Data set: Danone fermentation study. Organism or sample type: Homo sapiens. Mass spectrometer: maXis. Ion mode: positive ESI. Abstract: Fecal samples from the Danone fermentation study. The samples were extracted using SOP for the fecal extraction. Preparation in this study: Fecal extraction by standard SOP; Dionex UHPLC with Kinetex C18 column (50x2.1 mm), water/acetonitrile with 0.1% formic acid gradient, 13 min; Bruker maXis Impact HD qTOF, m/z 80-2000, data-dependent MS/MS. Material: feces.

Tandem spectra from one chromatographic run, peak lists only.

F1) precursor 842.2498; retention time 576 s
226.9516 259
227.9548 59
294.9449 62
363.9155 65
566.9003 82
704.6121 62
782.8582 60
783.1846 125
783.5413 165
783.8732 163
784.2099 104
814.5205 63
820.5568 124
839.5677 81
840.2682 161
840.6011 65
840.6923 57
842.2528 999

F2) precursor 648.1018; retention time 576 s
156.0686 76
158.9675 116
184.8895 220
226.9480 104
243.9389 97
265.9605 102
337.1059 664
559.7761 99
611.3885 102
628.0825 85
628.7612 999
628.8714 95
629.0929 874
629.4314 360
629.7761 87
645.3920 85
646.4270 262
648.1042 800

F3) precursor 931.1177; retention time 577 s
99.0776 23
226.9498 76
389.2542 29
447.3018 23
563.3743 29
621.4258 23
795.5424 36
901.6045 29
907.6239 68
908.1139 63
908.6214 36
911.6163 24
928.1332 85
928.5648 26
928.6415 103
929.1654 195
929.3594 23
931.1232 999

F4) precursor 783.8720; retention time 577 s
175.1333 49
184.8889 27
226.9443 45
255.1558 37
381.2535 28
400.2591 27
703.6614 25
764.5294 34
764.8571 32
765.1973 46
780.5226 33
781.2169 60
781.5383 59
781.8753 62
782.0192 27
782.2235 124
782.2857 25
783.8727 999

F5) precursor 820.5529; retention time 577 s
158.9655 42
226.9469 130
243.9357 83
749.5773 46
764.5283 56
764.8664 78
765.1835 49
778.4844 45
785.5085 44
797.5557 134
798.5429 72
802.5930 40
816.4528 45
817.2264 56
817.5537 95
818.0726 130
818.5842 148
820.5543 999

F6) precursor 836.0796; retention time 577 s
87.0433 74
99.0801 103
157.1214 80
158.9642 57
226.9502 275
362.1096 48
362.9217 73
430.9093 85
467.8309 48
525.3647 49
566.9064 49
782.8530 69
783.5228 121
783.8820 119
784.5310 54
784.8765 71
834.5681 48
836.0828 999

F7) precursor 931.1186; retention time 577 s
81.0318 19
87.0457 25
157.1238 20
158.9612 18
226.9480 27
563.3795 19
679.4591 22
737.4932 26
878.5876 32
901.5955 22
907.6135 42
908.1187 54
908.6234 45
909.1285 24
928.1401 104
928.6456 114
929.1605 150
931.1225 999

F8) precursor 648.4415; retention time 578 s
158.9668 47
243.9345 52
247.8282 40
337.1039 377
338.1063 56
371.2416 40
611.3596 43
611.4361 53
628.0924 49
628.7618 294
629.0859 277
629.4337 342
645.5063 68
646.2422 52
646.4265 138
646.7535 57
646.9374 51
648.4416 999

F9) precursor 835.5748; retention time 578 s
117.0926 41
157.1174 47
158.9627 70
215.1437 38
226.9512 240
305.8695 48
325.2188 48
362.9253 117
430.9110 89
467.3181 40
498.8880 42
554.3737 58
612.4126 39
783.5477 89
783.8712 93
784.2263 82
833.5958 87
835.5775 999

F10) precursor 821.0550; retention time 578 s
175.9584 44
226.9550 156
279.1894 47
362.9213 46
430.9128 45
447.8967 51
764.1997 50
765.1989 69
785.5300 50
798.0471 171
799.0478 56
815.1862 47
817.6148 79
818.0790 126
818.5593 94
818.5911 79
819.0630 64
821.0543 999

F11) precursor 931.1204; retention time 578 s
87.0439 13
226.9498 27
853.5845 11
878.5908 13
879.0961 14
901.5913 21
907.6182 57
908.1231 46
908.6266 42
909.1329 17
927.8825 11
928.1497 70
928.2559 11
928.6393 97
928.9746 11
929.1543 90
929.4360 12
931.1205 999

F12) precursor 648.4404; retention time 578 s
90.9781 32
158.9622 40
184.8890 34
226.9497 82
244.1662 40
305.1993 34
337.1049 272
389.2592 50
447.9057 33
628.0666 51
628.7560 198
629.0919 122
629.1524 35
629.4279 171
629.7669 45
646.4340 89
646.9302 70
648.4408 999

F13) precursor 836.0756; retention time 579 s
87.0450 69
99.0809 66
158.9622 142
226.9518 348
227.9542 50
362.9332 129
430.9186 67
438.2878 48
498.9036 78
566.8975 101
783.1816 50
783.5386 117
784.2116 86
784.5416 54
816.5658 48
833.1010 87
833.5983 93
836.0784 999

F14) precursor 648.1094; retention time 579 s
99.0807 31
117.0928 43
158.9649 22
175.1306 19
184.8915 19
215.1430 41
226.9503 28
273.1887 28
310.8886 19
337.1023 181
430.9145 22
611.3823 28
628.0696 22
628.7682 77
629.0793 58
629.7570 26
646.4413 42
648.1075 999

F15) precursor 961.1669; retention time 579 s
117.0921 34
158.9625 45
226.9510 209
284.8178 44
894.7333 32
930.6204 329
931.1210 242
931.6278 188
932.1342 77
932.6440 103
933.1313 47
957.4222 45
957.6514 45
958.1812 47
958.6373 43
958.6980 61
959.6577 385
961.1710 999

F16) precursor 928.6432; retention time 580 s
87.0428 442
117.0905 174
158.9633 104
226.9491 195
331.2108 102
362.9335 115
505.3386 137
677.4568 115
858.9929 102
879.0927 283
879.5886 102
884.6085 166
907.6257 776
908.1174 569
908.6163 801
909.0983 199
924.0008 133
928.6449 999

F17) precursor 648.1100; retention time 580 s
81.0306 13
117.0920 15
157.1187 12
186.1247 14
226.9473 17
247.8374 12
337.1051 113
338.1154 16
344.8946 15
389.2507 15
409.2681 14
447.2885 13
628.4109 14
628.7599 32
629.0942 21
629.7796 14
646.4294 28
648.1082 999

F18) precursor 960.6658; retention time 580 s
87.0443 21
158.9646 20
184.8838 24
226.9501 70
352.8114 20
420.7885 19
447.2876 24
908.1381 26
930.6264 111
931.1166 181
931.6371 111
932.1272 42
932.6597 24
957.6836 25
958.1771 27
958.3409 25
958.6960 59
960.6664 999

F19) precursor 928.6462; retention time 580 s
87.0430 229
203.1284 115
226.9496 221
313.1933 85
352.8983 85
357.1893 82
878.6093 117
879.1176 80
883.9183 102
885.1149 115
885.6221 85
907.6151 870
907.9137 87
908.1219 999
908.6223 288
924.6417 80
925.6490 82
928.6476 634

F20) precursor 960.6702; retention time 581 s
216.9263 26
226.9517 69
563.3720 14
737.5013 15
784.2156 14
908.1132 26
930.6254 110
931.1201 104
931.6306 58
932.1220 28
932.6295 13
957.1646 24
957.6638 16
958.0213 20
958.1874 51
958.3355 13
958.6968 50
960.6690 999

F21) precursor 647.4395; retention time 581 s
117.0915 99
226.9485 76
233.1734 56
247.8318 107
268.9679 61
273.1843 75
305.8746 73
325.2117 60
337.0946 80
371.2403 61
409.7698 51
438.2860 63
505.3444 60
563.3739 53
621.4315 67
622.4259 56
629.0909 64
647.4378 999

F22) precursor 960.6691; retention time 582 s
158.9631 16
226.9519 28
362.9239 12
556.8479 12
621.4241 12
795.5353 15
930.6217 69
931.1235 56
931.6311 46
932.6425 13
956.9822 15
957.3192 13
957.6737 27
957.9910 14
958.1832 64
958.6003 14
958.7026 47
960.6676 999

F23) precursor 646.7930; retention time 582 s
117.0911 670
186.1212 373
215.1489 291
247.8332 461
248.1621 357
267.1642 461
273.1889 527
302.2076 439
305.8809 434
331.2165 324
337.1091 999
364.2391 379
383.2686 494
438.2888 719
505.3408 384
525.6654 302
640.7739 412
643.6176 384

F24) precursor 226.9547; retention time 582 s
90.9761 999
91.9811 24
144.1005 49
158.9649 350
167.1774 20
226.9520 20

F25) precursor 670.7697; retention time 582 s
158.9636 161
226.9523 247
228.9727 75
362.9283 98
365.1376 67
430.9084 77
647.4385 153
647.7702 87
648.1064 905
648.3127 78
648.4425 999
648.7750 657
649.1085 336
649.4572 92
649.7795 129
667.0950 71
667.4451 141
668.4616 71

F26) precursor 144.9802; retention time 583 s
121.9654 999
131.9606 118
144.9818 390

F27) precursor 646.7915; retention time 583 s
81.0303 280
99.0796 299
117.0909 679
186.1243 372
215.1439 579
226.9463 310
235.1619 240
247.8349 372
286.8586 446
305.8755 498
337.1022 999
447.2845 288
505.3406 247
563.3843 376
603.4015 265
621.4141 332
646.7936 431

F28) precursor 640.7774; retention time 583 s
87.0460 139
99.0816 151
117.0930 117
175.1293 168
186.1251 126
228.8183 198
233.1725 129
247.8344 129
267.1739 126
273.1850 189
380.2436 149
389.2518 143
467.3173 135
637.4307 172
638.0920 340
638.4319 999
638.7607 606
639.1021 244

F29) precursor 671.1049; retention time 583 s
158.9647 132
226.9486 213
311.2908 45
363.9284 48
431.9256 43
647.4422 82
647.7563 65
648.0288 60
648.1070 999
648.4473 998
648.7806 640
649.1140 294
649.2849 47
649.4391 68
667.4467 55
667.7889 55
668.1207 61
669.4275 364

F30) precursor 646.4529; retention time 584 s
81.0305 489
99.0805 347
117.0907 703
186.1223 410
233.1741 323
248.1639 359
267.1754 480
286.8597 314
329.1873 284
337.1083 999
389.2524 444
409.2628 383
438.2848 272
438.7873 380
467.3092 417
496.3337 293
505.3442 272
641.4362 326

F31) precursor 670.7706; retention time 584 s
158.9660 45
226.9507 166
336.9218 39
362.9216 84
363.9312 46
371.2649 36
430.9063 47
437.8639 35
619.4164 41
647.4346 51
648.1089 906
648.3607 54
648.4420 999
648.7766 529
649.1096 171
667.1104 67
667.4509 62
668.4401 36

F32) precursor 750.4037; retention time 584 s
90.9789 59
158.9624 79
226.9493 152
430.9195 83
447.9133 55
631.4078 59
693.3441 201
695.3524 73
709.3755 999
709.9136 60
710.2436 74
710.3898 547
711.3777 479
712.3799 140
747.4960 115
747.5930 106
748.4886 71
748.5249 90

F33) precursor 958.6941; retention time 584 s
87.0440 113
158.9650 169
226.9505 715
329.1766 99
331.2137 120
371.2480 167
448.3003 125
469.9285 101
506.3390 113
563.3683 183
621.4157 115
685.4545 99
795.5543 179
853.5879 205
930.6158 193
931.6207 146
956.9939 99
958.6932 999

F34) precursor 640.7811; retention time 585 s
90.9748 127
117.0910 239
175.1315 149
248.1614 144
267.1800 223
273.1908 119
380.2480 119
389.2453 125
409.2669 234
438.2877 172
447.2855 119
636.9358 114
637.1868 526
637.4346 313
638.0954 664
638.4285 999
638.7648 459
639.0994 180

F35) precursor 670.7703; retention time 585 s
158.9642 66
226.9488 197
312.2983 46
364.9280 43
365.1314 57
430.9177 46
641.2720 45
647.3343 46
647.4203 71
647.7563 72
648.1077 527
648.4443 999
648.7798 508
649.1100 224
649.4759 43
667.1063 56
667.4515 99
667.7894 97

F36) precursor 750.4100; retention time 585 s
219.0923 57
226.9502 124
273.0710 46
487.1802 44
488.1696 34
653.3198 46
693.3439 119
694.3464 87
695.3487 75
709.3853 999
710.3868 276
710.6923 34
711.3024 37
711.3839 419
712.3864 280
713.3771 61
747.4818 78
748.5134 56

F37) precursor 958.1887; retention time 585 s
216.9226 277
226.9520 687
302.2291 245
337.1092 268
447.2953 339
563.3651 281
564.3760 303
621.4254 500
679.4544 334
737.5043 348
738.5034 263
796.5479 424
853.6031 263
923.6674 303
937.1399 259
954.6439 339
955.7371 290
958.1905 999

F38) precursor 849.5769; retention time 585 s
90.9752 66
218.9173 72
226.9581 155
337.1096 47
648.4508 60
705.0233 46
797.2670 51
808.0034 107
815.0472 87
815.5463 65
820.5565 46
826.5630 68
827.0740 71
827.5850 52
846.7241 59
847.1109 112
847.2526 67
849.5762 999

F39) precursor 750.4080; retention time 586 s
184.8872 32
226.9542 51
351.2203 35
487.1811 35
653.3182 47
655.3235 37
693.3514 185
694.3710 53
695.3431 133
696.3484 51
709.2963 53
709.3841 999
710.3841 413
711.3813 452
712.3892 137
747.4896 57
747.6019 36
748.5038 47

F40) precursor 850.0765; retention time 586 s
216.9212 50
226.9513 190
772.1009 52
783.8917 49
807.9980 141
815.0588 69
826.5695 107
827.0955 95
828.0822 77
845.6432 50
846.6044 54
846.9238 66
847.1030 130
847.3666 53
847.6018 114
847.6638 80
848.1017 71
850.0759 999

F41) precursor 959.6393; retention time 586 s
117.0928 55
158.9629 55
186.1270 64
226.9494 135
447.2970 91
563.3640 63
621.4305 73
737.4921 95
795.5439 101
853.5870 87
930.6212 73
936.6483 113
937.1440 110
952.7549 52
957.1589 97
957.3250 76
957.6682 130
959.6460 999

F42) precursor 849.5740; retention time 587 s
226.9510 132
362.9251 43
430.9103 80
447.9043 42
820.5433 47
826.5773 96
827.0836 51
828.0743 51
829.0651 45
845.0850 51
846.9223 90
847.1029 82
847.2538 77
847.5505 55
847.6036 71
847.6592 71
848.0380 43
849.5778 999

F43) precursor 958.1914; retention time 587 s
99.0798 183
175.1334 190
226.9527 478
291.2261 149
313.2026 212
505.3424 309
621.4142 202
622.4255 246
679.4646 353
737.5077 246
738.5167 195
795.5447 239
796.5558 168
911.6339 200
936.6435 305
937.1389 421
937.6366 353
958.1854 999

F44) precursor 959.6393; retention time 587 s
87.0436 34
117.0930 31
226.9531 85
389.2545 22
505.3421 22
621.4156 37
679.4704 26
795.5369 25
796.5513 21
931.1339 22
936.6419 52
937.1310 40
937.6447 29
956.9838 22
957.1625 72
957.6634 79
957.9832 27
959.6425 999

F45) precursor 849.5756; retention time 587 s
226.9506 196
351.2565 46
352.8993 46
362.9233 59
793.1989 48
795.5298 47
798.0622 49
805.5287 65
808.0070 111
826.5699 90
827.0614 66
828.5582 48
847.0960 100
847.2542 51
847.5378 50
847.6163 79
847.9386 56
849.5775 999

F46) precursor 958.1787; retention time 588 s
87.0431 260
159.1389 135
226.9523 280
561.3573 151
563.3763 225
621.4144 204
679.4595 139
680.4683 163
737.4972 268
853.5953 149
908.1224 237
911.6354 143
936.6434 523
937.1367 588
937.6366 257
938.1375 157
952.9590 159
958.1834 999

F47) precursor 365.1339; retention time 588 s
90.9763 137
91.9811 17
151.1378 13
158.9644 131
162.9962 17
184.8765 12
197.9809 11
203.0732 15
226.9496 138
227.9655 13
230.9359 15
231.0975 18
243.1002 20
298.9717 14
363.1565 15
363.2046 12
363.2429 10
365.1371 999

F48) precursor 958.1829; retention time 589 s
99.0827 208
203.1278 168
226.9543 463
447.2875 233
505.3369 270
563.3738 365
621.4192 359
679.4600 401
737.5043 185
795.5388 289
853.5879 208
911.6404 208
936.6392 895
937.1309 724
937.6448 853
938.1429 261
956.1360 180
958.1945 999

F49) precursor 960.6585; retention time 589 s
87.0427 9
226.9522 8
679.4629 7
795.5394 6
853.5867 7
911.6419 6
931.1251 6
936.6380 31
937.1428 18
937.6360 23
938.1360 9
957.1638 35
957.6667 30
957.9810 6
958.1886 52
958.3344 6
958.6889 41
960.6641 999

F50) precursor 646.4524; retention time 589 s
87.0437 507
117.0896 460
186.1234 579
244.1652 467
247.8308 510
267.1822 627
305.8692 332
331.2043 306
337.1036 314
380.2481 416
389.2484 317
438.2833 598
447.2890 999
467.8167 306
505.3427 394
545.3630 346
612.1877 339
621.4146 857

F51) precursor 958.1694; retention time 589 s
87.0424 480
117.0932 276
157.1224 302
226.9488 489
313.2012 323
563.3649 263
621.4084 276
737.5024 306
795.5384 319
853.5958 310
854.5880 310
912.6293 336
936.6365 718
937.1369 999
937.6366 799
938.1442 412
938.3157 489
953.0760 353

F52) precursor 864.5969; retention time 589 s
81.0287 69
158.9655 188
226.9512 350
362.9206 69
420.8784 88
841.5925 94
841.9049 126
842.2595 145
860.2424 135
860.5848 315
860.9075 203
861.2432 156
861.2711 139
861.5906 182
861.9313 171
862.2595 142
862.6100 114
864.5977 999

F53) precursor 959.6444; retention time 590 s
87.0456 33
226.9484 26
362.9278 18
371.2455 12
621.4219 17
679.4661 17
795.5410 21
907.6143 15
908.1256 13
911.6160 12
931.1348 15
936.6399 77
937.1373 62
937.6406 58
957.1628 88
957.5995 14
957.6682 113
959.6436 999

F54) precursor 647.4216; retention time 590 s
233.1757 46
244.1623 56
248.1651 72
273.1912 50
305.8713 58
337.1002 132
371.2458 71
447.2930 76
467.3057 101
505.3350 112
525.3574 52
554.3707 52
563.3721 53
621.4264 47
632.0884 47
632.4191 51
645.7768 55
647.4266 999

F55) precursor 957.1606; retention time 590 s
87.0438 537
158.9631 320
226.9517 378
313.2003 254
505.3401 320
533.3249 219
563.3787 240
679.4554 231
737.5082 237
795.5416 217
911.6297 165
936.6406 999
937.1411 976
937.6461 661
938.1556 196
938.6498 208
953.6451 245
957.1688 924

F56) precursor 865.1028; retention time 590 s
90.9794 81
158.9642 165
226.9522 738
252.8751 147
337.0964 79
362.9296 218
841.5799 286
841.9216 284
842.2557 225
842.5881 86
842.9136 86
843.2402 86
860.9107 308
861.2602 418
861.5856 99
861.9337 198
863.5728 194
865.1057 999

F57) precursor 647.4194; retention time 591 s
81.0319 49
87.0454 42
175.1323 36
247.8269 93
267.1845 48
325.2238 36
337.1037 187
338.1085 41
389.2551 91
438.2952 69
447.3003 49
525.3607 39
563.3745 86
598.3726 37
621.4174 56
647.4291 999

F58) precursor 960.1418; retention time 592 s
87.0425 23
99.0830 10
226.9532 27
285.1586 10
624.8493 10
737.5107 17
795.5300 12
915.1459 12
936.6415 35
937.1372 40
937.6414 52
957.1583 69
957.4908 11
957.6678 83
957.9016 11
957.9985 13
958.1806 74
960.1436 999

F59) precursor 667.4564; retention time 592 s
90.9762 75
117.0924 55
158.9621 135
226.9542 366
269.1314 33
362.9257 178
430.9147 110
525.3613 36
646.4342 40
647.4119 48
647.7662 48
648.1100 279
648.4400 266
648.7778 213
649.1070 138
665.3844 36
665.5823 50
667.4581 999

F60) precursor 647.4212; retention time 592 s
226.9503 39
244.1654 58
267.1791 40
305.8782 37
331.2107 46
337.1058 246
380.2478 40
408.2602 45
438.2931 61
447.2962 38
545.3427 43
561.3574 36
563.3850 42
589.2581 32
621.4193 53
640.7789 33
647.4241 999

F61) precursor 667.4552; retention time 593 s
158.9617 48
226.9512 188
248.1651 28
294.9419 28
311.2901 53
351.2260 30
362.9274 171
365.1332 30
430.9137 69
647.4342 62
648.1085 228
648.4427 153
648.7631 57
649.1107 35
652.6205 43
661.9466 28
665.5768 51
667.4559 999

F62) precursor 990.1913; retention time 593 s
158.9667 43
216.9241 83
226.9541 233
259.1413 53
362.9215 45
379.9115 42
430.9128 44
514.7914 48
937.1647 44
959.6472 297
960.1377 156
960.6624 219
961.1612 180
961.6662 88
987.1992 74
987.7074 75
988.6821 323
990.1924 999

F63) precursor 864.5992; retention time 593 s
90.9755 47
226.9516 267
430.9108 65
456.8484 54
592.8076 63
692.8306 78
841.5710 98
841.9110 82
842.2636 54
860.2556 112
860.5771 229
860.9187 257
861.2530 206
861.5895 190
861.9161 116
862.2543 112
862.6424 47
864.5911 999

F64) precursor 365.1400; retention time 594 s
90.9768 685
129.9960 52
158.9640 761
172.0218 39
182.9738 39
184.8921 39
226.9506 999
227.9495 111
228.9612 54
243.0998 61
283.8658 82
290.1624 41
296.8714 46
319.0706 46
320.8677 82
363.1164 61
363.1412 98
363.2410 175

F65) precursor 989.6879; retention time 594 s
158.9621 42
226.9498 169
244.1700 33
245.1007 29
268.9655 30
291.2153 25
320.8666 26
405.0114 26
448.9131 25
788.5562 27
959.6359 76
960.1395 42
960.6509 91
961.1608 45
961.6776 40
987.7068 66
988.1864 40
989.6882 999

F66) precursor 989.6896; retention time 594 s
158.9626 38
226.9491 73
430.9106 23
936.6388 21
952.6439 21
959.6454 38
960.1533 75
960.6315 38
960.6906 48
961.1762 41
961.6739 31
965.6729 22
986.2084 28
986.6587 25
987.2061 66
987.6678 22
987.7310 70
989.6851 999

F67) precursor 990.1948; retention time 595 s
117.0904 15
226.9515 100
488.8713 17
959.6348 49
960.1463 33
960.6602 57
961.1777 23
961.6771 34
965.6484 15
979.2094 15
986.1805 20
986.6791 21
987.2169 45
987.4827 19
987.7144 67
988.2050 26
988.6672 242
990.1890 999

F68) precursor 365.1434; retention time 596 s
90.9775 783
95.0088 45
101.0721 52
105.0321 73
158.9635 999
159.9639 45
160.9693 93
161.0171 51
162.9899 47
164.1438 56
184.8901 115
226.9501 705
228.9465 54
252.8788 75
270.8980 52
363.1874 56
363.2425 185
363.2763 51

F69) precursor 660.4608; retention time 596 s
117.0921 112
158.9624 155
175.1382 92
184.8879 108
185.8908 94
186.1244 106
215.1408 114
216.9210 130
226.9476 170
243.1575 124
267.1761 124
467.3140 275
554.3689 142
642.4610 116
657.4377 999
657.7772 828
658.1046 650
658.4385 199

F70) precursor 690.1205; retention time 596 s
158.9600 77
215.0682 54
226.9497 221
489.7984 57
637.2928 55
666.7831 202
667.1232 152
667.4572 884
667.7877 999
668.1286 615
668.4573 266
668.8021 82
686.4396 154
686.8000 57
687.4487 67
687.4798 94
688.4329 55
688.5107 56

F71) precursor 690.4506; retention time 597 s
200.9536 48
216.9196 49
226.9503 210
420.8806 53
430.9052 45
666.7793 100
667.1044 76
667.2009 60
667.4562 913
667.7913 999
668.0626 72
668.1246 637
668.4590 305
668.7936 95
686.7977 104
687.1444 61
687.4468 174
690.4439 64

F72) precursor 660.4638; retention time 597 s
81.0304 131
99.0798 108
158.9661 164
216.9235 106
226.9490 136
233.1728 152
244.1690 138
247.8282 196
267.1664 111
286.8587 138
409.2672 265
438.2897 143
438.7859 145
467.3098 143
657.4421 999
657.7815 750
658.1074 442
658.4390 373

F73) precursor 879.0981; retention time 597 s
158.9597 77
215.1693 53
217.1029 81
226.9512 397
275.7708 59
336.9384 56
430.9096 109
525.9737 55
844.0430 90
856.5973 103
860.5815 102
864.9931 55
875.0905 60
876.6105 78
876.6832 108
877.1141 60
877.5839 97
879.0947 999

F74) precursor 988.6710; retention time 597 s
87.0460 47
117.0903 58
226.9485 185
336.9301 37
487.3358 42
505.3370 37
737.5048 56
783.8768 35
851.5721 65
853.5840 68
959.6449 89
960.6567 43
965.6555 99
966.1662 46
986.1908 67
986.6661 44
987.1519 73
988.6607 999
